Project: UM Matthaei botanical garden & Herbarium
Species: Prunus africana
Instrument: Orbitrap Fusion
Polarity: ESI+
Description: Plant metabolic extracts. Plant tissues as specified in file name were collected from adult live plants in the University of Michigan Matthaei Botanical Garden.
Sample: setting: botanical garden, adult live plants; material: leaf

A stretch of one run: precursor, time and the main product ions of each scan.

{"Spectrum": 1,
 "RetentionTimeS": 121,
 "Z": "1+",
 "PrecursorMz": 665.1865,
 "peak_list": {"219.0174": 17, "226.0393": 4, "237.0278": 26, "246.0283": 14, "250.0380": 2, "255.0370": 2, "264.0390": 22, "280.0490": 3, "304.0484": 3, "310.0597": 2, "325.0573": 3, "335.0422": 2, "352.0696": 60, "370.0810": 100, "412.1301": 3, "503.1342": 5, "665.1841": 10}}

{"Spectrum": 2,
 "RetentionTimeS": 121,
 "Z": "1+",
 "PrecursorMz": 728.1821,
 "peak_list": {"53.0266": 4, "87.0504": 5, "154.1444": 4, "172.1209": 5, "181.0062": 5, "219.0169": 10, "237.0272": 10, "246.0291": 13, "264.0392": 10, "352.0695": 37, "370.0807": 74, "382.2244": 5, "415.0655": 100, "507.8907": 5, "552.0554": 5}}

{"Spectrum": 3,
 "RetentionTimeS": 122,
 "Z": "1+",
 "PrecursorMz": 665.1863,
 "peak_list": {"198.0069": 2, "201.0074": 3, "219.0177": 19, "226.0388": 4, "237.0280": 28, "246.0285": 18, "250.0379": 3, "262.0386": 2, "264.0382": 26, "292.0490": 4, "304.0478": 3, "334.0624": 2, "352.0703": 61, "370.0809": 100, "412.1300": 3, "503.1369": 5, "665.1851": 7}}

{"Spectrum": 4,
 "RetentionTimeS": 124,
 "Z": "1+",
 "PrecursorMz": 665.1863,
 "peak_list": {"201.0086": 2, "208.0282": 2, "219.0172": 19, "226.0388": 4, "237.0281": 30, "246.0282": 23, "255.0393": 4, "264.0385": 23, "264.0620": 2, "280.0493": 3, "292.0491": 4, "352.0700": 59, "370.0810": 100, "412.1300": 4, "503.1331": 6, "665.1890": 6}}

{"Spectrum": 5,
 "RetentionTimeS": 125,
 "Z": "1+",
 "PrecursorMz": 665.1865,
 "peak_list": {"219.0175": 18, "226.0384": 4, "237.0280": 29, "246.0285": 18, "250.0397": 3, "255.0373": 2, "264.0389": 25, "280.0490": 3, "292.0489": 3, "304.0502": 3, "325.0579": 3, "352.0701": 61, "370.0809": 100, "412.1280": 2, "503.1299": 4, "665.1821": 7}}

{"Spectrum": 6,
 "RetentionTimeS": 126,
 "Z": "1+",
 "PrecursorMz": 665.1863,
 "peak_list": {"201.0078": 3, "219.0173": 17, "226.0383": 4, "237.0280": 28, "246.0285": 15, "264.0382": 22, "286.0384": 2, "292.0500": 5, "304.0482": 4, "352.0701": 59, "370.0807": 100, "412.1299": 4, "503.1339": 5, "665.1832": 7}}

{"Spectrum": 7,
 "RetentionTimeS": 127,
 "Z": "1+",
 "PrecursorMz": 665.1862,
 "peak_list": {"201.0075": 3, "219.0178": 19, "226.0387": 4, "237.0281": 32, "237.0505": 2, "246.0282": 17, "262.0394": 3, "264.0391": 22, "274.0397": 2, "286.0392": 2, "292.0507": 5, "304.0492": 2, "352.0702": 67, "370.0807": 100, "393.0989": 2, "412.1257": 3, "503.1351": 6, "665.1844": 3}}

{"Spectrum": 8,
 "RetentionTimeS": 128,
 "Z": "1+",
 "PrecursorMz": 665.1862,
 "peak_list": {"201.0077": 3, "219.0177": 15, "226.0387": 5, "237.0280": 25, "246.0283": 16, "250.0375": 2, "262.0386": 2, "264.0389": 21, "268.0494": 3, "280.0498": 2, "292.0492": 3, "304.0516": 3, "334.0606": 2, "352.0702": 55, "370.0808": 100, "381.1700": 2, "412.1264": 2, "503.1344": 4, "665.1871": 5}}

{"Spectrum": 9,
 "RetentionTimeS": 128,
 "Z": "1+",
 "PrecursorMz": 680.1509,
 "peak_list": {"143.9795": 5, "179.9437": 5, "206.9975": 8, "232.9895": 6, "241.0033": 19, "265.0037": 41, "279.0182": 10, "283.0150": 6, "291.0190": 6, "312.0330": 6, "313.0400": 5, "319.0136": 28, "356.0450": 100, "367.0355": 84, "663.3610": 5}}

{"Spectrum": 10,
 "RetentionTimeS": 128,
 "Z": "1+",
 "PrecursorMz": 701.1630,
 "peak_list": {"129.8521": 2, "179.2082": 2, "201.0092": 2, "219.0179": 8, "226.0392": 3, "237.0282": 12, "246.0280": 10, "264.0378": 15, "352.0701": 61, "370.0811": 100, "388.0461": 24, "503.1341": 4, "665.1830": 10}}

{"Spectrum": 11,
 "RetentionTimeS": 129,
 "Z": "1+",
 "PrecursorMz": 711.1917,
 "peak_list": {"219.0181": 6, "237.0282": 12, "246.0281": 10, "249.1555": 2, "264.0373": 10, "277.2255": 2, "292.0502": 3, "352.0700": 49, "353.4153": 2, "370.0806": 100, "398.0765": 25, "503.1331": 6, "619.0994": 2, "665.1887": 11}}

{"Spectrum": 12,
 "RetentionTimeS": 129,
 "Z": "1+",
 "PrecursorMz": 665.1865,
 "peak_list": {"59.8899": 2, "79.9081": 3, "172.9039": 2, "201.0079": 4, "219.0180": 17, "226.0387": 4, "237.0282": 26, "246.0282": 17, "250.0378": 4, "262.0369": 3, "264.0393": 25, "268.0501": 3, "292.0485": 3, "294.0648": 4, "304.0499": 4, "310.0618": 4, "325.9477": 2, "337.9489": 6, "337.9842": 4, "338.0461": 3, "352.0701": 59, "370.0812": 100, "393.0972": 3, "503.1340": 6, "617.5403": 3, "665.1829": 7}}

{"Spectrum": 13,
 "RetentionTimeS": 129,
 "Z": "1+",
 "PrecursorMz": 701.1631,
 "peak_list": {"92.9763": 2, "103.9878": 2, "219.0173": 6, "226.0397": 3, "237.0282": 10, "246.0285": 8, "264.0397": 10, "352.0696": 58, "370.0806": 100, "388.0458": 20, "412.1302": 3, "561.2886": 3, "562.2228": 3, "665.1890": 11}}

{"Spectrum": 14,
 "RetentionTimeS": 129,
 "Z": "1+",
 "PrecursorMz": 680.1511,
 "peak_list": {"57.9952": 5, "241.0037": 8, "265.0021": 31, "279.0186": 12, "291.0205": 9, "312.0294": 8, "319.0143": 20, "337.9446": 14, "337.9799": 13, "356.0450": 100, "367.0352": 79, "560.1147": 7}}

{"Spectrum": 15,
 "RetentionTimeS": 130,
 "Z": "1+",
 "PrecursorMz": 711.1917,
 "peak_list": {"127.0900": 3, "219.0170": 7, "223.7899": 3, "237.0283": 13, "238.1362": 4, "246.0289": 9, "264.0389": 14, "292.0475": 4, "337.9597": 8, "352.0694": 64, "370.0807": 100, "398.0753": 28, "412.1222": 4, "503.1288": 4, "540.8947": 4, "665.1819": 11}}

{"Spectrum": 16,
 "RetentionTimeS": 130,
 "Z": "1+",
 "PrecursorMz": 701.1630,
 "peak_list": {"219.0175": 6, "237.0276": 9, "246.0280": 9, "264.0390": 12, "352.0696": 41, "355.7123": 3, "370.0807": 100, "388.0467": 15, "474.0776": 3, "665.1860": 6}}

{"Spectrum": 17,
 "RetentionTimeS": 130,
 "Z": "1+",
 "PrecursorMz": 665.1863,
 "peak_list": {"55.9225": 4, "82.9152": 4, "162.0881": 4, "183.0201": 4, "196.7955": 4, "219.0182": 16, "237.0276": 28, "246.0294": 15, "250.0378": 4, "264.0387": 24, "280.0503": 4, "304.0491": 5, "337.9574": 7, "337.9934": 5, "338.0653": 5, "348.0944": 4, "352.0692": 59, "370.0809": 100, "463.4870": 4, "503.1310": 5, "624.9234": 5, "665.1873": 8}}

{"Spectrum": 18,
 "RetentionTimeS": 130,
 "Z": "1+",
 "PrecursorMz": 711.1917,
 "peak_list": {"62.0592": 5, "93.8573": 6, "102.9397": 5, "196.1328": 6, "219.0180": 6, "237.0281": 12, "246.0291": 12, "264.0381": 14, "304.0495": 8, "352.0699": 64, "370.0809": 100, "398.0767": 31, "418.7253": 5, "503.1312": 9, "665.1843": 16}}

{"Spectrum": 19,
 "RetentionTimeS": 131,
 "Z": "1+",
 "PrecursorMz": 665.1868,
 "peak_list": {"52.0659": 6, "70.9708": 7, "106.9003": 8, "219.0182": 18, "226.0387": 8, "237.0281": 33, "246.0284": 22, "264.0391": 23, "268.0517": 10, "296.2003": 7, "352.0697": 64, "370.0812": 100, "662.9158": 10}}

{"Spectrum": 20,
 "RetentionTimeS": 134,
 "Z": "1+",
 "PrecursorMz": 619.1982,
 "peak_list": {"174.0387": 12, "306.0808": 24, "336.1052": 100}}

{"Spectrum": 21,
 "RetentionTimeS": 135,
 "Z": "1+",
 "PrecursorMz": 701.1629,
 "peak_list": {"219.0173": 7, "226.0402": 2, "237.0284": 11, "246.0281": 12, "264.0388": 13, "292.0481": 2, "352.0703": 56, "370.0809": 100, "388.0468": 25, "406.0592": 4, "412.1295": 3, "503.1346": 4, "665.1882": 10}}

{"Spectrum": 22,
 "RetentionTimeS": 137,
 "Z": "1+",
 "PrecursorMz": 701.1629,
 "peak_list": {"219.0176": 8, "237.0287": 9, "246.0291": 9, "264.0384": 13, "352.0700": 53, "370.0808": 100, "388.0470": 22, "412.1298": 3, "503.1337": 4, "665.1859": 10}}

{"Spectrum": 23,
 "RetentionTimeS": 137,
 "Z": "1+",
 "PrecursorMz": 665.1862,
 "peak_list": {"219.0173": 15, "226.0390": 4, "237.0280": 31, "246.0279": 16, "250.0380": 2, "255.0381": 2, "264.0391": 21, "268.0495": 3, "280.0479": 2, "286.0381": 3, "292.0468": 2, "294.0611": 2, "304.0498": 3, "325.0592": 2, "352.0702": 49, "370.0808": 100, "503.1335": 5, "665.1850": 6}}

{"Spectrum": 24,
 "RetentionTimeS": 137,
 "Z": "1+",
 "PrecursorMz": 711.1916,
 "peak_list": {"219.0179": 9, "237.0281": 11, "246.0288": 10, "262.0409": 2, "264.0387": 11, "292.0478": 3, "352.0702": 48, "352.1135": 3, "370.0807": 100, "398.0752": 26, "412.1309": 3, "503.1337": 5, "665.1870": 10}}

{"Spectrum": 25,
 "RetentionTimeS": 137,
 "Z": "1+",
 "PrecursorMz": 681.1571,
 "peak_list": {"224.0006": 4, "242.0090": 2, "242.0596": 2, "257.8264": 2, "265.0031": 3, "266.0092": 10, "278.0094": 5, "290.0099": 3, "291.0227": 2, "292.0247": 3, "302.0110": 6, "302.1743": 2, "308.0205": 3, "320.0175": 3, "337.9446": 4, "337.9796": 3, "350.0331": 5, "351.0153": 4, "356.0470": 5, "357.0476": 11, "367.0345": 5, "368.0423": 100, "448.8794": 2, "501.1227": 2}}

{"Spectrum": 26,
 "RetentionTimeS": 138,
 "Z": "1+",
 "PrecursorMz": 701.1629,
 "peak_list": {"219.0171": 5, "237.0279": 8, "246.0281": 9, "264.0388": 11, "352.0700": 45, "370.0807": 100, "388.0462": 19, "406.0576": 2, "503.1340": 5, "665.1885": 8}}

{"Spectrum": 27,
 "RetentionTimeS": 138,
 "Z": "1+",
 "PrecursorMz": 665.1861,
 "peak_list": {"208.0289": 2, "219.0174": 17, "226.0386": 7, "228.0173": 2, "237.0279": 28, "246.0285": 14, "250.0380": 3, "264.0382": 20, "286.0383": 3, "292.0501": 4, "294.0642": 2, "304.0482": 4, "310.0573": 2, "352.0698": 60, "370.0806": 100, "503.1348": 5, "665.1857": 8}}

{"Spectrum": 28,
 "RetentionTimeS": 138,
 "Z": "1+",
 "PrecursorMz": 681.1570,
 "peak_list": {"224.0003": 4, "265.0038": 4, "266.0111": 10, "278.0116": 4, "292.0258": 2, "302.0114": 8, "319.0144": 2, "320.0172": 3, "350.0333": 8, "351.0177": 3, "356.0463": 5, "357.0473": 11, "367.0368": 5, "368.0422": 100, "400.4150": 2}}

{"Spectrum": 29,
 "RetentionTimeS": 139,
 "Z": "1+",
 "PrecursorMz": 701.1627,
 "peak_list": {"219.0178": 6, "237.0280": 10, "246.0285": 7, "264.0384": 12, "352.0700": 47, "370.0807": 100, "388.0466": 23, "503.1351": 5, "665.1869": 11}}

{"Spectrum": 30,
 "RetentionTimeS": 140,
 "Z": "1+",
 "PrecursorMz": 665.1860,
 "peak_list": {"219.0175": 22, "226.0384": 6, "237.0281": 29, "246.0285": 17, "250.0385": 4, "264.0388": 21, "280.0493": 3, "286.0376": 2, "292.0487": 5, "304.0493": 3, "352.0701": 68, "370.0807": 100, "503.1327": 5, "665.1855": 8}}
